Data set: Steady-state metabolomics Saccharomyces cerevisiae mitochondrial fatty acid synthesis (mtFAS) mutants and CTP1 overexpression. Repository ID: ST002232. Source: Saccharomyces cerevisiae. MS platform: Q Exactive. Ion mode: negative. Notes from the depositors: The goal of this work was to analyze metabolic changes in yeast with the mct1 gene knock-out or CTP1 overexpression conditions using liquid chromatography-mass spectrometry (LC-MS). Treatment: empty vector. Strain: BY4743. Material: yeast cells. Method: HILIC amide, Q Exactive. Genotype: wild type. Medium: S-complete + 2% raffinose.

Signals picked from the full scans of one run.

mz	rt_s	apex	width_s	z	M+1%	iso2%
193.073	105	1.5e6	19	-	-	-
106.045	106	4.2e6	2	-	-	-
119.037	106	2.2e6	14	-	-	-
133.016	106	2.1e6	3	-	-	-
106.046	106	1.9e6	2	-	-	-
156.032	106	1.5e6	3	-	-	-
114.010	106	1.4e6	12	-	-	-
103.031	106	1.4e6	13	-	-	-
124.992	106	6.6e6	4	-	-	-
291.160	106	3.9e6	5	-	-	-
443.248	106	2.0e6	4	-	-	-
93.010	106	1.0e7	19	-	-	-
150.031	106	3.5e6	17	-	-	-
132.021	106	3.3e6	4	-	-	-
124.016	106	2.9e6	2	-	-	-
208.063	106	2.6e6	13	-	-	-
102.010	106	2.5e6	3	-	-	-
184.063	107	1.1e7	17	-	-	-
170.048	107	5.6e6	5	-	-	-
162.079	107	5.5e6	5	-	-	-
187.074	107	4.1e6	17	-	-	-
176.058	107	2.4e6	9	-	-	-
294.111	107	1.7e6	5	-	-	-
94.005	107	1.5e6	7	-	-	-
137.047	107	1.4e6	33	-	-	-
201.098	107	1.4e6	13	-	-	-
183.032	107	1.4e6	7	-	-	-
291.197	107	3.3e6	3	-	-	-
137.025	107	2.6e6	4	-	-	-
93.035	107	1.8e6	5	-	-	-
82.041	107	5.8e6	2	-	-	-
346.286	107	1.6e6	3	-	-	-
165.041	108	3.5e6	4	-	-	-
313.217	108	3.5e6	3	1	23	-
297.047	108	3.3e6	3	-	-	-
269.249	108	2.9e6	3	-	-	-
233.155	108	4.6e6	3	-	-	-
257.212	108	3.6e6	3	-	-	-
207.139	108	1.9e6	3	-	-	-
457.296	108	1.6e6	2	-	-	-
173.083	108	9.7e6	20	-	-	-
279.233	108	8.5e6	5	-	-	-
91.022	108	6.1e6	2	-	-	-
447.064	108	6.0e6	2	1	34	-
507.031	108	5.8e6	2	1	47	29
221.155	108	5.7e6	2	-	-	-
299.026	108	4.6e6	4	-	-	-
331.228	108	4.6e6	2	-	-	-
243.197	108	4.4e6	5	-	-	-
225.008	108	4.3e6	4	-	-	-
311.223	108	3.1e6	2	-	-	-
313.078	108	2.8e6	2	-	-	-
267.100	108	2.7e6	6	-	-	-
191.094	108	2.6e6	18	-	-	-
240.089	108	2.5e6	3	-	-	-
291.111	108	2.3e6	4	-	-	-
581.050	108	2.3e6	5	-	-	-
305.127	108	2.2e6	2	-	-	-
247.170	108	2.1e6	4	-	-	-
656.501	108	2.0e6	2	-	-	-
276.100	108	2.0e6	13	-	-	-
303.112	108	1.7e6	4	-	-	-
122.073	108	1.6e6	13	-	-	-
209.083	108	1.6e6	3	-	-	-
270.111	108	1.5e6	5	-	-	-
120.061	108	1.5e6	2	-	-	-
188.094	109	5.4e6	17	-	-	-
248.582	109	4.4e6	3	-	-	-
267.233	109	4.1e6	5	-	-	-
243.100	109	3.8e6	11	-	-	-
264.100	109	3.6e6	11	-	-	-
255.244	109	3.0e6	3	-	-	-
257.115	109	2.5e6	2	-	-	-
417.322	109	2.4e6	4	-	-	-
301.166	109	2.4e6	2	-	-	-
497.167	109	2.3e6	3	-	-	-
85.030	109	1.4e6	3	-	-	-
200.058	109	5.6e6	17	-	-	-
186.042	109	3.0e6	10	-	-	-
125.036	109	2.2e6	13	-	-	-
198.042	109	2.2e6	6	-	-	-
235.074	109	2.1e6	4	-	-	-
167.037	109	2.1e6	2	-	-	-
215.069	109	1.9e6	8	-	-	-
221.058	109	1.8e6	7	-	-	-
175.026	109	1.8e6	2	-	-	-
217.084	109	1.8e6	3	-	-	-
133.057	109	1.7e6	4	-	-	-
90.013	109	1.5e6	2	-	-	-
197.066	109	1.4e6	3	-	-	-
99.020	109	3.4e6	8	-	-	-
280.236	109	2.0e6	4	-	-	-
320.271	110	3.0e6	4	-	-	-
82.030	110	4.2e6	1	-	-	-
249.078	110	2.2e6	3	-	-	-
174.042	110	1.8e6	5	-	-	-
185.071	110	1.5e6	9	-	-	-
390.240	110	1.4e6	2	-	-	-
241.072	110	3.7e6	1	-	-	-
413.124	110	3.2e6	3	-	-	-
126.905	110	9.7e6	1	-	-	-
318.255	110	6.1e6	2	-	-	-
372.266	110	1.7e6	4	-	-	-
218.068	110	1.7e6	3	-	-	-
277.229	110	1.7e6	4	-	-	-
226.093	110	1.4e6	3	-	-	-
82.041	111	5.4e6	4	-	-	-
180.034	111	3.8e6	4	-	-	-
162.903	111	2.5e6	1	-	-	-
177.042	111	2.2e6	4	-	-	-
171.032	111	2.1e6	3	-	-	-
335.234	111	1.9e6	3	-	-	-
209.058	111	1.8e6	3	-	-	-
399.277	111	1.6e6	2	-	-	-
264.127	111	1.5e6	1	-	-	-
294.207	111	1.4e6	1	-	-	-
171.103	111	5.6e6	4	-	-	-
82.030	111	4.1e6	3	-	-	-
420.250	111	2.3e6	4	-	-	-
615.354	111	1.6e6	4	-	-	-
267.196	111	9.7e6	4	1	19	-
283.191	111	8.0e6	3	-	-	-
533.080	111	6.3e6	2	1	43	-
695.453	111	5.9e6	4	1	55	-
341.270	111	4.6e6	2	1	31	-
292.228	111	4.0e6	3	-	-	-
627.153	111	3.8e6	2	-	-	-
251.202	111	3.6e6	4	-	-	-
312.218	111	3.1e6	2	-	-	-
613.338	111	2.6e6	3	-	-	-
308.223	111	2.6e6	2	-	-	-
630.485	111	2.5e6	4	-	-	-
294.244	111	2.4e6	4	-	-	-
230.068	111	2.1e6	4	-	-	-
366.301	111	1.8e6	2	-	-	-
317.260	111	1.7e6	1	-	-	-
637.408	111	1.7e6	1	-	-	-
148.016	111	1.4e6	3	-	-	-
340.228	111	4.1e6	2	-	-	-
211.134	111	3.6e6	4	-	-	-
287.222	111	2.8e6	3	-	-	-
263.165	111	2.2e6	3	-	-	-
240.059	111	2.0e6	3	-	-	-
133.066	111	2.0e6	2	-	-	-
389.291	111	2.0e6	3	-	-	-
299.186	111	1.9e6	2	-	-	-
167.144	111	1.9e6	5	-	-	-
106.037	111	1.8e6	2	-	-	-
157.087	111	1.8e6	4	-	-	-
74.270	111	1.6e6	1	-	-	-
277.217	111	1.6e6	3	-	-	-
358.993	111	1.4e6	3	-	-	-
241.217	112	9.1e6	4	-	-	-
239.202	112	7.6e6	4	-	-	-
628.470	112	6.9e6	2	1	37	-
279.123	112	5.7e6	4	-	-	-
224.028	112	4.6e6	2	-	-	-
74.160	112	4.3e6	4	-	-	-
225.025	112	3.0e6	4	-	-	-
299.201	112	2.9e6	2	-	-	-
229.181	112	2.8e6	3	-	-	-
325.275	112	2.7e6	3	-	-	-
74.159	112	1.9e6	4	-	-	-
435.252	112	1.9e6	3	-	-	-
126.905	112	1.1e7	1	-	-	-
110.958	112	7.2e6	2	-	-	-
142.958	112	6.9e6	1	-	-	-
128.942	112	6.4e6	1	-	-	-
144.955	112	3.0e6	1	-	-	-
683.416	112	2.0e6	2	-	-	-
446.193	112	1.8e6	3	-	-	-
566.998	112	1.7e6	5	-	-	-
135.971	112	4.0e6	1	-	-	-
95.953	112	2.9e6	3	-	-	-
79.957	112	2.8e6	4	-	-	-
326.147	112	4.0e6	3	-	-	-
240.205	112	1.5e6	3	-	-	-
653.302	113	7.8e6	1	-	-	-
499.364	113	6.5e6	3	1	22	-
379.216	113	5.9e6	1	-	-	-
549.076	113	5.5e6	1	-	-	-
642.409	113	5.0e6	2	-	-	-
433.012	113	3.8e6	4	-	-	-
445.186	113	2.9e6	3	-	-	-
693.104	113	2.8e6	3	-	-	-
250.112	113	2.3e6	2	-	-	-
431.302	113	2.3e6	5	-	-	-
558.284	113	2.2e6	3	-	-	-
672.138	113	2.0e6	3	-	-	-
74.271	113	1.6e6	3	-	-	-
393.241	113	1.6e6	3	-	-	-
215.165	114	3.9e6	4	-	-	-
159.082	114	1.7e6	4	-	-	-
325.184	114	1.4e6	3	-	-	-
513.122	114	1.1e7	1	-	-	-
641.406	114	1.0e7	2	-	-	-
549.076	114	9.9e6	1	-	-	-
314.242	114	6.9e6	3	-	-	-
671.312	114	5.4e6	1	-	-	-
432.289	114	4.9e6	3	1	28	-
395.211	114	3.1e6	1	-	-	-
249.150	114	2.9e6	4	-	-	-
451.156	114	2.5e6	3	-	-	-
231.175	114	2.4e6	4	-	-	-
493.245	114	2.0e6	2	-	-	-
488.193	114	1.7e6	3	-	-	-
312.254	114	1.6e6	3	-	-	-
470.182	114	1.6e6	6	-	-	-
275.165	114	1.5e6	3	-	-	-
124.992	114	1.0e7	1	-	-	-
126.905	114	8.0e6	1	-	-	-
128.942	114	7.8e6	1	-	-	-
136.892	114	5.2e6	2	-	-	-
98.956	114	3.3e6	2	-	-	-
130.939	114	2.5e6	2	-	-	-
112.972	114	2.3e6	7	-	-	-
117.929	114	2.2e6	5	-	-	-
213.012	114	1.7e6	4	-	-	-
162.903	114	1.6e6	1	-	-	-
335.152	115	8.1e6	3	2	32	-
213.186	115	2.7e6	4	-	-	-
309.171	115	2.2e6	5	-	-	-
727.443	115	1.6e6	3	-	-	-
434.012	115	1.6e6	3	-	-	-
171.012	115	3.9e6	2	-	-	-
138.020	115	1.9e6	4	-	-	-
133.056	115	1.4e6	2	-	-	-
82.030	115	5.6e6	2	-	-	-
163.040	116	3.3e6	5	-	-	-
541.375	116	1.5e6	5	-	-	-
355.168	116	1.0e7	3	1	21	-
421.155	116	9.1e6	1	-	-	-
639.405	116	7.1e6	2	1	27	-
295.228	116	7.0e6	4	-	-	-
613.374	116	5.4e6	3	1	26	-
448.174	116	5.4e6	2	-	-	-
433.317	116	3.7e6	2	-	-	-
485.349	116	3.3e6	4	-	-	-
201.150	116	2.8e6	3	-	-	-
423.152	116	2.7e6	1	-	-	-
283.228	116	2.5e6	5	-	-	-
318.207	116	2.5e6	3	-	-	-
261.016	116	2.4e6	3	-	-	-
227.029	116	2.4e6	3	-	-	-
236.096	116	2.3e6	3	-	-	-
577.352	116	2.2e6	3	-	-	-
297.135	116	1.9e6	7	-	-	-
351.218	116	1.9e6	3	-	-	-
302.179	116	1.6e6	4	-	-	-
82.041	116	5.3e6	2	-	-	-
110.073	116	1.7e6	3	-	-	-
471.333	116	1.6e6	6	-	-	-
93.010	116	7.9e6	13	-	-	-
118.005	116	3.0e6	5	-	-	-
124.016	116	2.9e6	2	-	-	-
102.010	116	1.7e6	10	-	-	-
130.029	116	1.6e6	2	-	-	-
218.069	116	1.6e6	16	-	-	-
167.037	116	1.5e6	12	-	-	-
146.036	117	1.1e7	1	1	9	-
155.037	117	7.8e6	2	-	-	-
120.021	117	7.3e6	1	-	-	-
149.047	117	6.7e6	13	-	-	-
159.032	117	5.9e6	1	-	-	-
147.032	117	5.8e6	1	-	-	-
211.074	117	5.4e6	16	-	-	-
117.021	117	4.7e6	1	-	-	-
108.021	117	4.5e6	1	-	-	-
132.021	117	3.3e6	2	-	-	-
121.028	117	3.2e6	3	-	-	-
97.005	117	2.1e6	3	-	-	-
171.032	117	2.1e6	3	-	-	-
216.053	117	1.7e6	6	-	-	-
84.029	117	1.6e6	5	-	-	-
136.016	117	1.5e6	4	-	-	-
235.074	117	1.6e6	15	-	-	-
284.223	117	9.8e6	2	1	17	-
432.189	117	8.1e6	2	-	-	-
326.093	117	3.7e6	8	-	-	-
447.206	117	2.3e6	3	-	-	-
419.302	117	1.9e6	5	-	-	-
436.971	117	1.7e6	4	-	-	-
331.205	117	1.7e6	6	-	-	-
91.056	117	1.5e6	3	-	-	-
296.231	117	1.4e6	5	-	-	-
187.134	117	8.2e6	3	1	11	-
549.076	117	7.0e6	2	-	-	-
165.041	117	4.0e6	4	-	-	-
323.223	117	3.2e6	2	-	-	-
333.220	117	2.4e6	3	-	-	-
433.317	117	2.4e6	2	-	-	-
220.147	117	1.8e6	3	-	-	-
422.159	117	1.7e6	1	-	-	-
473.183	117	1.4e6	4	-	-	-
120.061	118	1.6e6	16	-	-	-
188.058	118	4.0e6	13	-	-	-
429.301	118	2.2e6	6	-	-	-
457.151	118	1.9e6	4	-	-	-
457.317	118	1.5e6	4	-	-	-
158.047	118	6.1e6	4	-	-	-
141.021	118	3.2e6	3	-	-	-
255.100	118	2.5e6	15	-	-	-
208.063	118	2.0e6	7	-	-	-
156.032	118	1.6e6	7	-	-	-
121.056	118	1.5e6	7	-	-	-
133.992	119	8.5e6	1	-	-	-
136.892	119	6.3e6	2	-	-	-
158.960	119	4.9e6	1	-	-	-
80.965	119	3.9e6	1	-	-	-
135.971	119	3.4e6	2	-	-	-
403.189	119	1.0e7	3	1	20	-
129.056	119	6.6e6	5	-	-	-
282.104	119	5.4e6	5	-	-	-
358.993	119	4.9e6	6	-	-	-
135.046	119	3.7e6	6	-	-	-
221.082	119	3.6e6	4	-	-	-
185.155	119	2.3e6	4	-	-	-
290.176	119	2.0e6	3	-	-	-
312.255	119	1.7e6	3	-	-	-
138.031	120	2.0e6	6	-	-	-
145.016	120	1.9e6	6	-	-	-
343.285	120	3.3e6	4	-	-	-
323.153	120	1.9e6	4	-	-	-
269.079	120	1.7e6	3	-	-	-
226.085	120	1.5e6	12	-	-	-
94.005	120	1.4e6	6	-	-	-
132.040	120	2.8e6	3	-	-	-
119.037	120	2.2e6	3	-	-	-
130.029	120	1.6e6	3	-	-	-
179.072	120	2.9e6	4	-	-	-
669.459	120	1.6e6	4	-	-	-
274.148	120	1.4e6	2	-	-	-
215.165	121	9.4e6	3	1	13	-
223.061	121	6.8e6	4	1	12	-
256.192	121	5.6e6	3	1	14	-
489.213	121	3.9e6	4	1	26	-
475.198	121	3.9e6	4	-	-	-
441.338	121	3.5e6	3	1	37	-
121.029	121	3.1e6	6	-	-	-
472.198	121	3.0e6	3	1	29	-
210.009	121	2.8e6	1	-	-	-
255.197	121	2.3e6	4	-	-	-
459.312	121	2.0e6	3	-	-	-
345.228	121	1.9e6	3	-	-	-
580.188	121	1.4e6	3	-	-	-
202.088	121	1.6e6	3	-	-	-
171.139	121	1.1e7	3	-	-	-
299.026	121	1.1e7	2	-	-	-
134.895	121	6.0e6	2	-	-	-
181.843	121	4.0e6	1	-	-	-
311.223	121	3.5e6	3	1	20	-
179.845	121	3.5e6	1	-	-	-
229.039	121	3.5e6	6	-	-	-
222.765	121	3.1e6	2	-	-	-
200.072	121	2.5e6	4	-	-	-
365.164	121	2.2e6	7	-	-	-
465.105	121	2.1e6	2	-	-	-
467.103	121	2.0e6	2	-	-	-
300.026	121	1.6e6	4	-	-	-
187.082	121	1.5e6	7	-	-	-
200.094	122	7.3e6	12	-	-	-
96.057	122	6.2e6	10	-	-	-
161.084	122	6.1e6	14	-	-	-
82.041	122	6.0e6	6	-	-	-
174.079	122	4.8e6	14	-	-	-
148.063	122	4.4e6	2	-	-	-
241.181	122	4.3e6	4	1	16	-
188.094	122	4.2e6	12	-	-	-
162.079	122	3.9e6	13	-	-	-
135.068	122	3.5e6	13	-	-	-
285.244	122	3.1e6	3	-	-	-
389.291	122	2.3e6	3	-	-	-
218.105	122	2.2e6	6	-	-	-
240.089	122	2.2e6	7	-	-	-
215.105	122	2.0e6	3	-	-	-
241.121	122	2.0e6	2	-	-	-
158.061	122	1.8e6	3	-	-	-
151.063	122	1.8e6	11	-	-	-
215.069	122	1.7e6	3	-	-	-
293.127	122	1.7e6	3	-	-	-
291.111	122	1.6e6	16	-	-	-
177.092	122	1.5e6	4	-	-	-
257.116	122	1.5e6	9	-	-	-
296.127	122	1.4e6	7	-	-	-
269.116	122	1.4e6	6	-	-	-
293.212	122	2.3e6	4	-	-	-
629.169	122	3.7e6	5	1	34	-
331.145	122	2.2e6	3	-	-	-
370.083	122	1.6e6	7	-	-	-
201.090	122	2.6e6	13	-	-	-
197.083	122	2.5e6	13	-	-	-
121.030	122	1.5e6	2	-	-	-
159.103	123	2.7e6	5	-	-	-
273.065	123	2.3e6	6	-	-	-
157.124	123	7.9e6	4	-	-	-
209.155	123	4.1e6	4	-	-	-
376.226	123	2.4e6	4	-	-	-
227.166	123	1.8e6	6	-	-	-
253.145	123	1.7e6	5	-	-	-
161.047	124	6.2e6	13	-	-	-
